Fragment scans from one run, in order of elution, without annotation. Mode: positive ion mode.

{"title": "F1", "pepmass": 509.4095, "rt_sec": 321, "peakList": [[103.0843, 139], [117.0924, 158], [145.1198, 114], [147.1072, 102], [147.1528, 112], [165.1118, 133], [203.1300, 129], [229.9141, 150], [250.9051, 121], [261.1000, 119], [266.2080, 999], [381.2391, 115], [382.8260, 98], [449.3612, 98], [472.3557, 160], [473.3282, 106], [488.7389, 138], [498.8102, 118], [507.2452, 105], [507.2927, 135], [507.3171, 102], [507.4942, 217]]}

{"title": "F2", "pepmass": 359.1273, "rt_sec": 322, "peakList": [[85.0974, 23], [136.9215, 27], [146.0444, 20], [148.0477, 25], [154.9282, 32], [172.9415, 44], [190.9537, 150], [208.9650, 31], [239.9444, 30], [303.1966, 35], [305.1088, 53], [306.1082, 22], [323.1215, 75], [324.1136, 28], [336.9582, 21], [341.1298, 999], [342.1339, 71], [345.8866, 24], [357.2259, 25]]}

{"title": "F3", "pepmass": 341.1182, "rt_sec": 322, "peakList": [[85.1010, 83], [97.9881, 142], [136.9202, 549], [138.9107, 27], [154.9331, 305], [172.9426, 321], [190.9522, 999], [208.9634, 388], [222.8707, 113], [227.1901, 95], [261.1685, 142], [290.8568, 76], [301.0906, 103], [305.1142, 235], [306.1374, 56], [323.1175, 324], [325.2533, 76], [326.9137, 139], [339.1341, 109], [339.4116, 46]]}

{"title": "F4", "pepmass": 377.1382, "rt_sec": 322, "peakList": [[108.0918, 80], [109.0598, 56], [136.9324, 81], [159.1249, 63], [172.9397, 90], [190.9546, 300], [192.9482, 82], [225.1532, 52], [259.1471, 73], [261.0991, 68], [277.1420, 77], [305.1118, 75], [323.1209, 328], [341.1302, 999], [341.3627, 62], [342.1375, 135], [343.1341, 205], [344.8768, 66], [349.1764, 56], [359.1426, 718], [360.1436, 55], [360.3996, 60]]}

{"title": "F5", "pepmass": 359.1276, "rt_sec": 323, "peakList": [[136.9148, 57], [154.9297, 63], [172.9439, 122], [190.9520, 405], [192.8789, 38], [192.9523, 49], [208.9781, 40], [210.8943, 39], [211.0926, 34], [275.1523, 39], [281.2132, 33], [289.1292, 55], [305.1080, 222], [307.1113, 54], [323.1207, 177], [324.1145, 71], [341.1325, 999], [341.3203, 34], [342.1322, 260], [342.2793, 45], [343.1636, 41], [344.8753, 35]]}

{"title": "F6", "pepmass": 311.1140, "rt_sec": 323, "peakList": [[88.0897, 88], [109.0995, 104], [140.9365, 23], [161.1250, 108], [173.1136, 25], [178.9695, 77], [209.1104, 85], [242.9235, 70], [268.2631, 999], [275.2021, 93], [291.1900, 85], [293.2237, 127], [309.1414, 80], [309.1976, 69], [309.3183, 99]]}

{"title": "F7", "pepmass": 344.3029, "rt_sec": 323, "peakList": [[89.0604, 167], [95.0837, 173], [138.9189, 190], [158.9537, 185], [192.8811, 188], [203.0616, 216], [225.2240, 202], [227.2204, 157], [240.2362, 312], [251.8884, 157], [259.1172, 175], [275.1049, 192], [278.2781, 261], [280.2947, 183], [289.1398, 159], [290.2781, 151], [292.2719, 173], [308.2955, 999], [309.2912, 316], [312.8347, 149], [326.3052, 279], [341.1215, 183]]}

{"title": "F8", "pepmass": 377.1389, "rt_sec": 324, "peakList": [[130.0814, 57], [136.9254, 62], [142.9330, 57], [149.0583, 112], [172.9398, 50], [190.9482, 112], [259.1619, 53], [264.9784, 63], [305.1128, 206], [315.1198, 80], [323.1196, 208], [335.1202, 86], [341.1303, 956], [341.2057, 63], [341.2872, 72], [342.1302, 182], [343.1281, 96], [345.8998, 65], [359.1402, 999], [368.1607, 49], [375.1082, 58], [375.2113, 52]]}

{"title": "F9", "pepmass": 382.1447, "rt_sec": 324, "peakList": [[97.9903, 161], [110.0668, 212], [133.1065, 217], [136.9170, 248], [172.9400, 183], [190.9559, 457], [229.9373, 226], [230.9359, 306], [251.1137, 226], [270.1207, 287], [341.1289, 484], [341.3771, 159], [342.1254, 200], [343.1324, 226], [345.1167, 241], [359.1458, 999], [361.1431, 161], [363.1275, 171], [364.1438, 681], [365.2361, 214], [369.0776, 169], [377.1460, 279]]}

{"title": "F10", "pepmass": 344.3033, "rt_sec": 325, "peakList": [[95.0848, 153], [105.0334, 191], [138.9577, 151], [163.0721, 339], [192.8796, 184], [240.2329, 330], [265.1592, 219], [273.2589, 127], [279.2912, 186], [283.0281, 210], [288.2724, 120], [289.1297, 551], [290.8444, 115], [308.2938, 999], [308.8458, 66], [309.1452, 132], [309.2941, 299], [326.8781, 92], [327.1978, 198], [327.2713, 146], [332.8695, 210], [342.1298, 90]]}

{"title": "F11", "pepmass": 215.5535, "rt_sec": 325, "peakList": [[105.0317, 999], [105.1323, 27], [153.0887, 178], [160.9976, 394], [162.0009, 154], [180.9463, 154], [183.0301, 71], [195.0542, 256], [198.0111, 138], [207.0572, 189]]}

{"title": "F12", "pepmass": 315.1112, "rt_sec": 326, "peakList": [[105.0359, 267], [137.0910, 63], [149.0589, 999], [150.0612, 306], [221.1982, 59], [226.9315, 98], [268.2641, 340], [269.2663, 160], [292.9249, 69], [296.2830, 44], [313.1191, 99], [313.3212, 364], [313.3549, 171]]}

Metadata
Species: Homo sapiens
MS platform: maXis
Sample: method: C18 reverse phase, ESI positive, maXis; extract: ethanol-water 1:1; clinical group: healthy; material: facial skin swab
Dataset: Shiseido skin samples
Keywords: skin, beauty products
